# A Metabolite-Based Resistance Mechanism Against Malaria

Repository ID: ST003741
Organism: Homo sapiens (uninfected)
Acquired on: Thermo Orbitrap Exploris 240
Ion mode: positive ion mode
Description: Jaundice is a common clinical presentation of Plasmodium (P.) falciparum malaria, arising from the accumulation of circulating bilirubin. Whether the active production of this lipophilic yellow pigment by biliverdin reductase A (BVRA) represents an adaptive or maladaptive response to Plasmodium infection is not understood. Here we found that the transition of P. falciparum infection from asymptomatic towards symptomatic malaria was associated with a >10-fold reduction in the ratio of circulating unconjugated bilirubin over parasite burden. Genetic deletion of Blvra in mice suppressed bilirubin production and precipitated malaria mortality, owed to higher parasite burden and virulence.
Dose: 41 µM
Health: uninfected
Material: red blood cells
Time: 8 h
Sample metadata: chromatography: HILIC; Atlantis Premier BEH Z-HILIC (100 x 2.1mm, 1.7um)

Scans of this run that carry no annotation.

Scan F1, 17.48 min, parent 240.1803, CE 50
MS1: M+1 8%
- big peaks (> 50 %): 51.6292; 66.7512; 71.3846; 79.2957; 94.5631; 120.4178; 139.9582; 169.9965

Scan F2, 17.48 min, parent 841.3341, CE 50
- big peaks (> 50 %): 467.1871; 553.3089; 654.3580; 767.4459; 772.4235
- mid-size peaks (15–50 %): 538.2274; 655.3657; 768.4468; 813.4189; 820.4820

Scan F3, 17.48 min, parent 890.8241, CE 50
- big peaks (> 50 %): 654.3596; 767.4464; 866.5129
- mid-size peaks (15–50 %): 749.4382; 768.4363; 772.9230; 813.4045; 820.4732; 828.9875; 883.9997

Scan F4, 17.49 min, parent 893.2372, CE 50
- big peaks (> 50 %): 427.3721; 434.7586; 585.5338; 877.0256

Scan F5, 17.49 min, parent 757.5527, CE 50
- big peaks (> 50 %): 410.7520; 654.3544

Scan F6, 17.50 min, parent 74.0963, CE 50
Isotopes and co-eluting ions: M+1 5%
- big peaks (> 50 %): 74.0964
- small peaks (≤ 15 %): 46.0650

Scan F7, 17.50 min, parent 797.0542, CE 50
- big peaks (> 50 %): 410.8453; 506.2651; 654.3600

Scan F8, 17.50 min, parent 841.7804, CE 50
- big peaks (> 50 %): 654.3572; 767.4415; 768.4438; 823.4668

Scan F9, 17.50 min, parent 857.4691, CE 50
- big peaks (> 50 %): 492.5717

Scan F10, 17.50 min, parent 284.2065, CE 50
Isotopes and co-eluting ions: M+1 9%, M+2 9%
- big peaks (> 50 %): 86.4022; 102.3198; 131.9776; 146.0186; 226.7436; 228.4267
- mid-size peaks (15–50 %): 90.2449

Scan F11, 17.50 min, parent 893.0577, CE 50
- big peaks (> 50 %): 417.9705

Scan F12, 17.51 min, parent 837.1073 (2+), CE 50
- big peaks (> 50 %): 221.2586; 228.4319; 473.6407; 953.9061

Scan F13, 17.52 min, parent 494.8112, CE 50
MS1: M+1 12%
- big peaks (> 50 %): 67.8987; 366.3568

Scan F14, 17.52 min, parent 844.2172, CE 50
- big peaks (> 50 %): 471.3451; 515.8972; 587.5784

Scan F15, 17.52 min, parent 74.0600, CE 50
- big peaks (> 50 %): 46.0651

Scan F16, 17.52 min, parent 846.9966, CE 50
- big peaks (> 50 %): 110.0714
- mid-size peaks (15–50 %): 91.0698; 120.0816; 360.8573

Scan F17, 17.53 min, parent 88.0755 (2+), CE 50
- big peaks (> 50 %): 70.0651; 88.0756
- mid-size peaks (15–50 %): 43.0178
- small peaks (≤ 15 %): 67.1747; 70.9804; 71.0492; 111.6825; 112.2407; 133.9466; 168.7883

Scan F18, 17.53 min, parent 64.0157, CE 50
- big peaks (> 50 %): 42.1136; 45.7084; 45.9696; 47.3059; 48.2950; 50.4726; 54.2059; 55.8316; 57.0173; 61.3259

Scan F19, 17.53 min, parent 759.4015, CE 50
- big peaks (> 50 %): 84.0806; 86.0965; 110.0714
- mid-size peaks (15–50 %): 120.0807; 129.1027; 489.1714

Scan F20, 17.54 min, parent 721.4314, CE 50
- big peaks (> 50 %): 84.0807; 86.0965; 110.0713; 539.0212
- mid-size peaks (15–50 %): 129.1028; 209.8923; 247.7817; 507.0726

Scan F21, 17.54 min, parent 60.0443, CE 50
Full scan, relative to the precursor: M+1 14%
- big peaks (> 50 %): 60.0443
- mid-size peaks (15–50 %): 43.0178
- small peaks (≤ 15 %): 42.0337

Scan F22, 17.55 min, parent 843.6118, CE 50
- big peaks (> 50 %): 110.0710
- mid-size peaks (15–50 %): 120.0808; 129.1024; 540.6844

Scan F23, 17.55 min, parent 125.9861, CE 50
- big peaks (> 50 %): 59.7157; 108.0446
- mid-size peaks (15–50 %): 45.6979; 63.3046; 81.8832; 110.3956

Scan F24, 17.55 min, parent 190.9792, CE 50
- big peaks (> 50 %): 105.9632
- mid-size peaks (15–50 %): 64.3778; 76.7690; 81.1132; 81.1321; 149.9317

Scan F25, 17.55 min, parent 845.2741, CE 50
- big peaks (> 50 %): 110.0714; 120.0812
- mid-size peaks (15–50 %): 94.0825; 129.1021; 175.9849; 243.2529

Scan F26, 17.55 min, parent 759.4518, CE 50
- big peaks (> 50 %): 84.0807; 110.0714
- mid-size peaks (15–50 %): 120.0812; 129.1028; 479.4445; 517.2380; 606.6876

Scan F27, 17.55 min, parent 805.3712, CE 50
- big peaks (> 50 %): 110.0714; 190.6701; 243.9451; 475.3998

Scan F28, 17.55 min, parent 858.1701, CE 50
- big peaks (> 50 %): 110.0711; 129.1023; 228.4311
- mid-size peaks (15–50 %): 135.5119; 221.1782

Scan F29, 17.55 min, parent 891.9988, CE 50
- big peaks (> 50 %): 733.5939

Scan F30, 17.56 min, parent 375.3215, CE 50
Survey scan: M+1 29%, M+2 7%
- big peaks (> 50 %): 62.7033; 89.8171; 94.4401; 137.4120; 255.0242; 354.9103
